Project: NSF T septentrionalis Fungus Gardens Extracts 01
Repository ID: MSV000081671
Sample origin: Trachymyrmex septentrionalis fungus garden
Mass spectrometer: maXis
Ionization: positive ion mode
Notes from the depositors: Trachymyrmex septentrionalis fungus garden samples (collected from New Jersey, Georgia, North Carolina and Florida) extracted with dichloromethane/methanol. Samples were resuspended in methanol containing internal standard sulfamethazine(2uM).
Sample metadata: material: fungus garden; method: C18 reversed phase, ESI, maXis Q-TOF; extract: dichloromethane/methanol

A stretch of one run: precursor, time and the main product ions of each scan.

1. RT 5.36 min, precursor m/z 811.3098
#质荷比,相对强度
409.161,11
410.172,4
425.135,100
426.138,17
427.137,8
637.451,2
694.229,2

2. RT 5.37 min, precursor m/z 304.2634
#质荷比,相对强度
192.138,2
221.179,16
222.186,100
223.189,16
224.197,3
241.241,3
302.246,3
304.267,5

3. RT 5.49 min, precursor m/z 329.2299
#质荷比,相对强度
211.939,23
218.084,12
243.032,13
255.178,25
261.132,12
262.897,5
263.287,9
274.057,14
294.935,9
329.231,100

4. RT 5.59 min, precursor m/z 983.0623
#质荷比,相对强度
209.121,9
267.157,8
290.895,8
294.122,11
331.261,7
367.177,8
439.139,8
440.455,7
466.915,12
478.876,10
550.774,6
576.828,7
591.180,7
621.994,12
682.687,7
710.986,6
726.970,5
755.010,6
799.047,6
816.988,10
848.730,9
850.883,7
888.721,5
915.375,5
922.009,100
923.018,18
924.017,7
948.009,5

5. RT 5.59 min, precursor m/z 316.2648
#质荷比,相对强度
191.142,17
193.025,8
202.999,12
210.001,7
220.922,11
234.183,41
247.240,12
260.051,10
270.042,9
314.157,12
316.261,100

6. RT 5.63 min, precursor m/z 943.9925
#质荷比,相对强度
225.151,8
245.106,12
251.121,7
306.026,7
326.244,9
350.036,8
350.970,8
371.210,8
395.153,11
509.024,7
509.272,10
514.019,9
573.964,7
577.693,9
617.917,7
623.029,7
641.037,6
664.620,18
675.899,7
682.641,13
696.849,9
775.131,7
844.911,7
865.892,7
893.173,7
906.947,7
941.034,9
943.989,100

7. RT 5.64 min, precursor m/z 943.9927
#质荷比,相对强度
270.978,5
283.281,4
285.132,4
394.752,5
416.858,5
452.925,5
516.695,4
544.748,5
566.771,5
567.825,4
589.099,4
658.049,8
678.994,5
682.635,12
685.440,7
694.683,4
721.881,4
725.023,4
728.947,5
754.868,4
754.947,8
768.780,6
792.748,5
802.581,5
829.814,4
885.982,4
917.728,4
943.993,100

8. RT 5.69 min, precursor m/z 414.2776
#质荷比,相对强度
183.019,15
186.096,8
215.080,10
222.104,11
223.141,11
224.021,11
237.128,63
240.904,9
246.157,12
265.155,11
287.120,9
289.698,8
292.319,5
295.214,11
303.107,12
304.092,11
309.947,12
310.273,22
311.274,12
314.929,12
315.171,100
316.174,22
327.860,6
339.221,13
342.236,10
346.019,7
357.201,10
363.020,7

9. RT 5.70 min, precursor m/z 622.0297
#质荷比,相对强度
264.226,12
268.934,10
269.944,8
305.170,12
318.916,18
323.082,18
332.035,13
337.105,11
342.061,9
391.988,8
412.177,11
412.820,16
414.076,17
420.078,11
421.273,14
463.027,12
473.442,10
475.994,24
481.039,11
483.549,18
517.020,9
540.999,14
558.016,17
564.936,9
569.337,9
577.049,8
619.104,13
622.027,100

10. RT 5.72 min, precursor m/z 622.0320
#质荷比,相对强度
207.104,10
245.150,12
318.925,15
323.193,7
328.013,10
334.181,8
345.230,8
375.938,11
381.984,8
395.116,8
398.925,9
402.928,8
410.185,16
411.179,14
427.880,14
435.250,8
467.680,8
515.304,9
521.558,12
535.972,7
539.032,11
540.000,19
541.024,11
558.017,12
563.063,7
605.321,10
605.839,12
622.026,100

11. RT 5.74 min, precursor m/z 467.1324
#质荷比,相对强度
211.881,10
258.045,4
273.013,9
298.878,12
300.128,15
305.165,9
307.029,8
311.042,7
320.988,7
336.843,9
337.103,7
350.940,5
379.114,9
409.174,100
410.115,12
410.176,40
417.118,9
420.946,17
449.157,8

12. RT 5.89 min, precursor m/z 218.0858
#质荷比,相对强度
217.001,100
217.404,30
218.219,82

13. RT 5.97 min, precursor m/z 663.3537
#质荷比,相对强度
284.903,9
317.169,10
339.130,11
373.167,17
396.867,9
396.939,9
409.187,10
423.237,11
425.235,10
455.528,13
473.049,8
484.009,14
489.081,11
498.850,11
514.884,14
527.956,10
542.262,8
544.276,11
546.896,9
558.833,10
559.272,12
565.422,10
568.237,9
602.310,10
603.291,13
631.587,14
634.373,9
663.350,100

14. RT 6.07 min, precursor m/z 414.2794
#质荷比,相对强度
208.086,3
209.094,3
222.104,2
237.128,100
237.174,4
238.041,3
238.131,25
246.949,2
315.174,43
316.182,15
316.337,2
391.037,3

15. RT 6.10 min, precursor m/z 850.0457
#质荷比,相对强度
251.190,15
299.256,14
300.259,8
332.964,9
359.131,10
367.155,9
395.366,8
404.321,9
426.790,12
471.088,11
495.945,8
532.846,13
552.762,15
573.164,11
587.804,11
660.334,8
675.974,9
709.646,15
729.074,10
730.790,11
731.043,8
734.419,11
744.936,8
777.329,8
793.367,9
808.001,100
809.002,46
810.016,11

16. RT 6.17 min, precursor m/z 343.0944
#质荷比,相对强度
171.112,3
200.056,7
203.992,3
215.999,6
216.044,6
219.015,4
228.034,5
233.987,3
234.008,6
244.016,7
251.147,5
261.016,100
261.071,8
262.016,11
263.017,11
274.060,3
289.002,3
341.240,4

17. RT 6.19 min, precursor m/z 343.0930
#质荷比,相对强度
179.029,6
195.104,11
196.085,11
229.042,8
234.006,10
243.002,11
253.088,7
261.014,100
262.017,7
262.066,5
278.001,7
279.087,8
295.156,5
327.165,5

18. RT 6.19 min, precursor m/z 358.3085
#质荷比,相对强度
203.139,9
229.048,12
244.178,8
246.937,8
259.206,100
260.208,10
271.102,7
289.180,7
296.098,12
299.059,15
301.186,8
303.023,6
317.137,6
320.179,11
335.185,11

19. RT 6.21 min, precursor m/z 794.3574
#质荷比,相对强度
268.811,10
325.218,15
337.256,10
372.966,10
373.177,10
404.780,16
412.252,18
445.051,10
451.242,10
524.085,12
530.975,11
570.736,12
584.026,11
585.094,14
594.102,10
630.239,10
652.319,9
652.513,11
674.318,36
674.778,9
676.339,11
707.314,11
733.285,12
734.334,51
735.336,26
743.003,16
792.466,12
794.358,100

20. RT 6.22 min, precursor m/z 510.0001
#质荷比,相对强度
209.137,44
228.141,27
234.082,34
237.111,36
278.072,41
292.882,22
301.171,70
309.138,53
320.727,22
322.063,63
323.159,44
329.196,28
338.989,42
343.205,43
350.993,41
353.169,37
384.011,29
388.276,42
393.107,41
395.488,100
404.090,22
441.973,32
445.114,34
452.201,44
464.490,36
468.254,41
481.010,60
507.246,27

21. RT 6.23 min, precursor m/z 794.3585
#质荷比,相对强度
235.082,11
269.024,11
293.211,15
297.191,14
352.223,13
446.962,8
465.482,7
492.931,6
511.308,9
514.809,11
523.911,9
532.793,8
552.802,10
553.006,8
554.202,9
561.440,11
584.065,7
614.304,17
630.993,7
648.316,8
663.954,8
674.309,24
676.307,15
677.203,6
702.189,6
734.351,27
735.344,18
794.356,100

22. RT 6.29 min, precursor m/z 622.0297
#质荷比,相对强度
221.017,16
236.878,11
251.068,16
252.069,14
256.289,27
276.275,13
292.919,18
317.937,13
320.988,14
321.238,11
366.064,14
388.947,16
393.973,12
400.982,13
402.020,18
403.320,12
415.973,11
469.731,19
475.120,16
477.984,18
489.059,23
527.259,12
540.006,30
540.110,16
559.259,14
583.295,15
585.064,23
622.030,100

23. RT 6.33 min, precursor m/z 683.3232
#质荷比,相对强度
213.088,13
223.132,12
231.184,11
233.001,8
282.105,9
282.205,18
289.217,8
291.138,11
325.291,8
333.140,8
339.157,12
360.053,8
389.175,8
408.867,9
409.131,9
420.250,10
435.265,11
445.666,9
445.691,18
446.679,9
459.040,8
464.886,11
470.020,9
489.132,14
561.255,10
582.991,11
632.980,17
683.327,100

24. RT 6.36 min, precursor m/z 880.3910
#质荷比,相对强度
230.113,12
324.799,7
340.022,13
378.249,19
407.024,10
418.111,8
439.222,9
484.796,8
520.252,10
528.556,7
551.109,8
605.273,9
614.203,9
631.139,11
634.768,7
639.828,9
648.023,9
697.019,13
715.244,8
739.896,14
740.203,7
785.081,7
820.370,16
820.416,10
821.043,9
821.373,23
821.439,7
880.392,100

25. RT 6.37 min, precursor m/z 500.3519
#质荷比,相对强度
173.105,13
180.895,13
183.081,12
239.141,12
247.198,17
251.138,10
266.158,13
267.140,49
268.142,19
276.036,14
296.863,13
308.084,22
313.277,13
336.322,12
345.187,13
347.247,13
351.430,13
383.161,11
395.723,10
396.486,14
401.247,100
402.244,35
408.174,16
412.960,14
428.262,11
458.964,12
467.195,24
497.365,11

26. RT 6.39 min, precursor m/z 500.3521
#质荷比,相对强度
167.993,9
174.149,8
214.923,7
221.152,4
239.105,5
248.948,7
252.111,6
267.139,21
268.136,8
278.107,6
281.189,5
313.276,7
323.205,7
324.203,5
333.209,4
345.194,11
346.984,6
370.087,4
395.181,6
401.249,100
401.356,5
401.789,5
402.253,38
420.700,8
425.108,8
425.161,7
479.252,6
497.339,4

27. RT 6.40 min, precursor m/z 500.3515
#质荷比,相对强度
177.126,10
182.105,6
192.148,7
197.092,7
225.087,10
238.094,6
240.138,6
266.884,9
267.135,25
276.009,10
283.160,4
297.181,5
301.208,5
313.281,7
315.847,5
323.202,5
384.844,5
398.156,6
401.248,100
401.304,5
402.258,20
407.124,5
421.236,9
424.209,5
431.109,6
433.945,8
481.295,4
484.959,8

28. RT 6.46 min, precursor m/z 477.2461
#质荷比,相对强度
227.034,7
265.960,7
266.924,7
267.215,7
318.271,8
320.227,4
333.173,8
333.704,6
344.076,5
360.273,4
369.240,8
385.066,8
397.196,31
419.164,6
419.251,7
439.132,5
440.151,4
446.116,6
450.239,5
474.325,14
477.244,100

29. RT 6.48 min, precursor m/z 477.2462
#质荷比,相对强度
169.048,10
197.127,5
207.146,10
208.811,2
247.079,6
269.141,4
273.945,8
303.188,5
304.121,5
335.148,6
339.053,7
379.183,3
397.180,31
398.183,11
399.176,2
420.202,3
421.340,12
422.861,3
431.195,5
438.306,6
477.248,100

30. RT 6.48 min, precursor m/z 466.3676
#质荷比,相对强度
174.083,9
191.140,4
207.005,5
234.935,9
252.147,4
298.998,8
320.997,9
333.162,7
352.249,6
353.249,8
355.150,4
356.837,7
357.392,3
367.263,100
368.267,56
369.279,7
378.092,15
380.255,10
386.867,6
411.347,6
449.377,4
451.226,8

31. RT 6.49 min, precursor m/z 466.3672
#质荷比,相对强度
191.155,6
192.144,7
217.165,7
224.066,8
240.052,7
241.001,12
258.120,3
278.848,6
319.199,6
322.896,5
326.086,6
327.001,4
352.240,6
354.252,6
355.032,5
355.116,12
365.223,6
367.260,100
367.803,4
368.267,34
369.279,12
374.043,7
383.042,6
423.198,7
438.875,4
451.150,5

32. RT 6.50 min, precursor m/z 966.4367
#质荷比,相对强度
255.191,11
283.018,7
321.242,9
392.957,6
405.267,7
434.865,7
574.771,6
589.305,7
613.500,7
644.059,7
657.861,8
660.259,7
664.376,7
703.184,10
707.259,9
707.936,6
741.930,9
744.560,7
780.010,7
808.242,8
817.367,6
836.753,6
846.384,10
853.030,7
885.002,6
906.408,22
923.052,9
966.427,100

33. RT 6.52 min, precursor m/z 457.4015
#质荷比,相对强度
186.130,7
201.162,12
208.133,8
223.994,12
229.138,6
236.162,10
245.221,10
251.141,7
265.252,10
278.210,9
282.268,7
283.265,7
297.878,8
336.327,12
337.207,9
338.996,8
339.284,7
354.202,7
362.139,8
362.863,8
380.317,57
380.359,8
381.316,6
398.326,44
437.341,6
438.207,6
443.225,12
457.404,100

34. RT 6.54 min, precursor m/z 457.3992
#质荷比,相对强度
193.100,7
203.176,6
217.157,18
229.100,9
243.199,10
247.211,7
265.262,8
296.908,13
298.188,7
300.293,15
321.014,7
325.785,10
336.329,9
338.310,7
339.224,6
345.895,8
367.820,12
380.318,43
380.922,9
381.314,12
382.325,7
398.325,62
399.073,10
399.332,28
400.327,7
421.179,7
440.030,7
457.398,100

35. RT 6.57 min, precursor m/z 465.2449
#质荷比,相对强度
204.101,8
205.083,9
238.947,12
274.907,8
277.083,10
280.882,8
289.041,8
300.054,8
349.235,7
367.265,5
375.151,7
396.093,14
410.146,7
439.186,6
449.827,7
465.249,100

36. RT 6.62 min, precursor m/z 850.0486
#质荷比,相对强度
229.043,12
246.144,12
276.114,8
289.106,10
300.274,23
337.208,17
339.162,10
365.056,8
429.930,8
464.871,9
506.295,8
515.019,9
517.740,8
573.489,9
575.505,24
591.500,14
602.141,7
613.626,9
651.919,16
676.974,15
682.823,11
693.977,9
771.724,9
807.999,100
808.997,35
813.969,8
832.360,9
847.523,8

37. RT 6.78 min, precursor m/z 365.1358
#质荷比,相对强度
188.089,11
228.981,9
247.088,15
261.159,10
263.102,12
278.883,15
293.176,8
294.955,10
305.021,8
334.244,8
339.100,8
346.205,10
349.228,12
365.134,100

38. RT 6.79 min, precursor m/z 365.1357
#质荷比,相对强度
229.146,10
233.077,10
234.976,14
243.100,8
250.071,12
286.156,20
286.246,12
302.093,14
319.200,10
322.066,7
341.224,12
342.887,10
350.358,12
363.187,5
363.390,14
365.140,100

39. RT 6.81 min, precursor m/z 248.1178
#质荷比,相对强度
185.014,100
186.019,31
190.134,19
203.025,40
221.035,41
222.039,30
229.013,14

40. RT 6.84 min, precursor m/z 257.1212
#质荷比,相对强度
171.011,46
185.015,73
201.983,66
202.994,57
203.026,71
216.139,82
218.999,100
222.061,75
233.106,51
236.999,73
241.151,39
255.088,49

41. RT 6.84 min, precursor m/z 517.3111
#质荷比,相对强度
169.029,5
175.112,13
193.122,19
211.097,5
211.135,100
226.052,9
229.141,42
230.154,8
237.059,9
247.153,6
266.997,7
271.086,9
291.153,9
339.174,16
340.203,5
347.036,5
357.188,5
380.174,5
397.307,10
403.251,6
407.207,8
431.435,5
457.288,7
479.252,16
482.766,7
499.251,8
514.294,6
515.221,5

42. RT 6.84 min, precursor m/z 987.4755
#质荷比,相对强度
479.272,4
495.225,2
531.201,100
532.205,32
533.203,32
534.207,3

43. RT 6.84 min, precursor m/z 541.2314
#质荷比,相对强度
210.077,4
221.054,2
242.286,4
248.122,4
267.087,6
285.096,10
285.125,2
303.104,3
317.164,2
334.102,2
363.112,2
385.115,2
385.197,3
386.178,2
403.215,3
413.151,11
414.142,3
468.430,3
479.260,15
480.261,11
481.267,6
495.227,37
495.488,2
496.232,11
513.220,2
531.201,3
539.183,2
541.229,100

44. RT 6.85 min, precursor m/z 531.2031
#质荷比,相对强度
211.147,5
222.037,3
229.140,5
251.144,3
252.262,2
268.174,4
285.102,29
286.104,3
287.105,6
303.110,10
351.144,4
361.171,3
367.176,3
370.992,3
413.151,19
414.152,8
419.069,3
451.203,2
451.325,9
474.272,5
477.213,3
495.227,100
495.473,3
496.230,28
498.223,3
512.505,3
515.176,4
531.202,90

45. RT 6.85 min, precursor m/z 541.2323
#质荷比,相对强度
184.169,4
231.063,4
267.116,2
285.107,14
286.111,8
303.107,4
304.110,4
305.122,3
337.999,2
355.888,2
385.191,8
397.196,3
413.157,12
415.230,3
422.144,3
431.192,4
439.144,3
459.100,4
462.980,3
479.261,31
480.260,19
481.266,10
495.224,29
496.246,8
526.274,3
534.215,4
539.461,3
541.233,100

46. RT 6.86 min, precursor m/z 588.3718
#质荷比,相对强度
229.146,4
254.060,2
303.116,6
306.236,3
351.292,4
364.968,5
365.136,5
379.901,2
417.078,2
418.326,3
479.265,7
480.271,4
487.072,2
495.220,25
496.228,2
515.233,3
527.251,2
531.202,100
532.206,20
532.503,3
533.208,32
534.205,10
535.195,3
535.968,3
536.848,2
538.031,2
550.299,4

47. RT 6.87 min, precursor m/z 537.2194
#质荷比,相对强度
228.977,3
267.083,3
299.054,3
299.075,4
303.114,3
340.325,4
350.984,3
357.284,4
373.804,4
385.186,4
394.261,2
401.262,4
446.207,3
479.259,100
479.407,3
480.257,16
481.268,6
492.400,2
493.242,3
495.242,6
496.219,3
502.141,3
518.203,2
534.202,11
535.194,6

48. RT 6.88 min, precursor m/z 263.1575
#质荷比,相对强度
168.995,9
175.152,7
178.090,9
184.098,17
207.094,100
207.136,14
208.098,32
208.158,9
210.824,7
217.117,8
239.156,9
261.128,21
263.159,90

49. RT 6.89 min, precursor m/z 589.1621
#质荷比,相对强度
226.150,8
236.095,6
251.160,9
274.994,6
276.915,6
279.137,8
285.100,20
290.933,6
302.137,9
321.145,6
328.265,7
334.945,5
337.106,6
376.949,7
413.156,8
428.813,6
434.268,6
480.255,6
487.158,5
493.521,6
495.228,11
496.459,6
531.205,100
532.201,25
533.204,35
535.276,6
537.195,6
586.550,6

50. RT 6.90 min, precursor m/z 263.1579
#质荷比,相对强度
176.054,9
180.090,12
205.077,9
207.096,100
261.130,20
263.159,93

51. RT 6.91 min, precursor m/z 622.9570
#质荷比,相对强度
277.209,5
310.752,5
321.183,13
322.186,4
322.975,100
323.979,8
324.165,6
324.321,5
325.973,15
345.110,4
359.254,5
367.210,7
380.233,5
383.185,7
400.245,6
410.795,4
455.978,4
477.985,6
495.104,4
510.204,6
520.982,6
528.279,5
540.012,9
563.270,5
564.295,6
583.319,5
620.529,5
621.251,7
